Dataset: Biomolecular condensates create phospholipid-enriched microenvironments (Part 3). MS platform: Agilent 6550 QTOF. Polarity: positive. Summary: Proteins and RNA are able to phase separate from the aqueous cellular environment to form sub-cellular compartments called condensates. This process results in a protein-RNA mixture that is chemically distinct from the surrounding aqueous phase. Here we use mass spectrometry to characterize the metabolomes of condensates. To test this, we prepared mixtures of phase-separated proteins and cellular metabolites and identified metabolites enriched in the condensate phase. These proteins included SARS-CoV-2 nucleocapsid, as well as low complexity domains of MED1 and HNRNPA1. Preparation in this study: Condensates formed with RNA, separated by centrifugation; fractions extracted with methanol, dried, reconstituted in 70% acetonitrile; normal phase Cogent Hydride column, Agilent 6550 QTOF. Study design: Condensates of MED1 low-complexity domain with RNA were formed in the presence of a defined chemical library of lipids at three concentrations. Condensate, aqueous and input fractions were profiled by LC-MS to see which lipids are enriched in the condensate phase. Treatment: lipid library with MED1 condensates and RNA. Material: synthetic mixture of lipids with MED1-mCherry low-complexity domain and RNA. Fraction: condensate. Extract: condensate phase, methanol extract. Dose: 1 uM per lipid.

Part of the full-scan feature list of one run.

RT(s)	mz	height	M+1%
502	332.184	3.5e4	-
502	319.137	1.5e4	-
502	188.090	1.4e4	-
502	324.216	1.3e4	-
502	167.080	1.2e4	-
502	327.252	1.1e4	-
502	200.053	1.0e4	-
502	426.289	8.5e3	-
502	790.632	4.3e4	50
504	168.102	1.7e4	-
504	1048.642	1.5e4	59
504	756.551	1.2e4	-
504	307.149	1.1e4	-
505	391.019	2.5e4	-
505	214.033	1.9e4	-
506	146.045	1.0e4	-
506	679.512	9.8e3	-
506	255.159	8.6e3	-
507	192.051	2.8e4	-
507	259.196	7.9e3	-
508	769.548	2.5e4	74
508	111.053	1.2e4	-
508	275.111	7.7e3	-
508	196.135	7.5e3	-
509	368.254	1.3e4	-
509	431.069	1.2e4	-
509	341.269	8.6e3	-
509	285.171	7.7e3	-
509	254.222	7.4e3	-
510	308.279	9.1e3	-
510	259.157	7.5e3	-
511	208.120	4.1e4	-
511	854.519	1.4e4	-
511	297.241	1.4e4	-
511	190.106	1.2e4	-
512	415.212	2.4e4	-
512	165.055	1.6e4	-
512	125.071	1.4e4	-
512	253.179	8.7e3	-
512	267.229	6.7e3	-
513	420.332	2.5e4	-
513	267.159	1.5e4	-
513	327.208	1.4e4	-
513	204.122	1.3e4	-
513	369.243	1.3e4	-
513	271.191	1.1e4	-
513	224.165	1.0e4	-
513	432.240	9.1e3	-
513	261.241	8.8e3	-
513	238.225	8.8e3	-
513	162.077	8.8e3	-
513	256.192	8.1e3	-
513	181.052	7.8e3	-
513	386.255	7.6e3	-
513	275.255	7.4e3	-
513	171.112	7.3e3	-
514	249.109	4.2e4	-
514	173.056	2.5e4	-
514	291.265	2.3e4	-
514	241.216	2.2e4	-
514	227.162	2.0e4	-
514	149.060	1.7e4	-
514	206.078	1.5e4	-
514	219.174	1.4e4	-
514	313.273	1.3e4	-
514	315.260	1.2e4	-
514	249.185	1.1e4	-
514	215.129	1.1e4	-
514	181.122	1.0e4	-
514	663.453	1.0e4	-
514	183.102	9.8e3	-
514	123.082	9.3e3	-
514	228.232	8.8e3	-
514	250.181	8.4e3	-
514	341.304	8.2e3	-
514	305.270	7.9e3	-
514	229.179	7.8e3	-
514	355.286	7.8e3	-
514	314.271	7.5e3	-
514	251.130	7.5e3	-
515	255.124	2.5e4	-
515	353.233	2.0e4	-
515	307.300	2.0e4	-
515	209.189	1.8e4	-
515	335.331	1.7e4	-
515	792.631	1.7e4	54
515	309.171	1.6e4	-
515	323.185	1.5e4	-
515	199.169	1.5e4	-
515	171.139	1.3e4	-
515	276.191	1.3e4	-
515	341.198	1.0e4	-
515	269.174	1.0e4	-
515	185.154	9.8e3	-
515	243.195	9.5e3	-
515	585.430	8.9e3	-
515	134.081	8.7e3	-
515	169.088	8.7e3	-
515	238.181	8.1e3	-
515	273.208	8.0e3	-
516	774.590	3.0e4	-
516	238.143	2.5e4	-
516	279.160	2.5e4	-
516	222.119	2.3e4	-
516	674.463	2.2e4	49
516	338.342	2.2e4	-
516	154.086	2.1e4	-
516	354.230	2.0e4	-
516	252.240	1.9e4	-
516	352.231	1.9e4	-
516	269.211	1.9e4	-
516	277.251	1.9e4	-
516	249.221	1.8e4	-
516	269.247	1.8e4	-
516	255.232	1.8e4	-
516	235.170	1.7e4	-
516	196.170	1.7e4	-
516	283.225	1.6e4	-
516	342.227	1.6e4	-
516	239.164	1.6e4	-
516	255.194	1.5e4	-
516	236.166	1.5e4	-
516	241.181	1.5e4	-
516	267.195	1.4e4	-
516	254.175	1.4e4	-
516	239.126	1.3e4	-
516	370.256	1.3e4	-
516	289.251	1.3e4	-
516	297.278	1.3e4	-
516	278.182	1.3e4	-
516	111.091	1.2e4	-
516	265.180	1.2e4	-
516	283.264	1.2e4	-
516	226.188	1.1e4	-
516	207.066	1.1e4	-
516	755.532	1.1e4	75
516	299.222	1.1e4	-
516	257.211	1.1e4	-
516	205.159	1.1e4	-
516	167.107	1.1e4	-
516	282.279	1.0e4	-
516	163.075	1.0e4	-
516	327.289	1.0e4	-
516	250.988	1.0e4	-
516	279.268	9.7e3	-
516	236.129	9.2e3	-
516	372.239	8.8e3	-
516	95.085	8.7e3	-
516	199.136	8.6e3	-
516	230.175	8.6e3	-
516	275.165	8.4e3	-
516	284.294	8.2e3	-
516	287.230	8.2e3	-
516	232.155	6.8e3	-
516	100.112	6.7e3	-
517	696.438	3.0e4	35
517	292.191	2.9e4	-
517	266.212	2.1e4	-
517	383.255	1.7e4	-
517	197.154	1.5e4	-
517	678.507	1.4e4	-
517	233.078	1.3e4	-
517	195.138	1.3e4	-
517	391.284	1.3e4	-
517	222.148	1.3e4	-
517	265.253	1.3e4	-
517	285.242	1.2e4	-
517	224.209	1.2e4	-
517	299.258	1.1e4	-
517	303.269	1.1e4	-
517	257.176	1.1e4	-
517	217.083	1.0e4	-
517	200.129	1.0e4	-
517	243.160	1.0e4	-
517	259.198	9.8e3	-
517	328.212	9.4e3	-
517	273.180	9.3e3	-
517	301.231	9.0e3	-
517	89.034	8.8e3	-
517	256.263	8.8e3	-
517	279.191	7.7e3	-
517	185.119	7.7e3	-
517	313.145	7.5e3	-
518	261.084	3.5e4	-
518	428.265	3.1e4	33
518	162.004	2.9e4	-
518	442.280	2.7e4	-
518	394.259	2.6e4	-
518	269.139	2.1e4	-
518	72.080	2.1e4	-
518	219.101	1.9e4	-
518	148.061	1.9e4	-
518	205.085	1.4e4	-
518	213.149	1.3e4	-
518	253.143	1.2e4	-
518	211.131	8.3e3	-
518	308.119	8.3e3	-
518	259.159	7.8e3	-
519	427.281	1.4e4	-
519	277.104	1.3e4	-
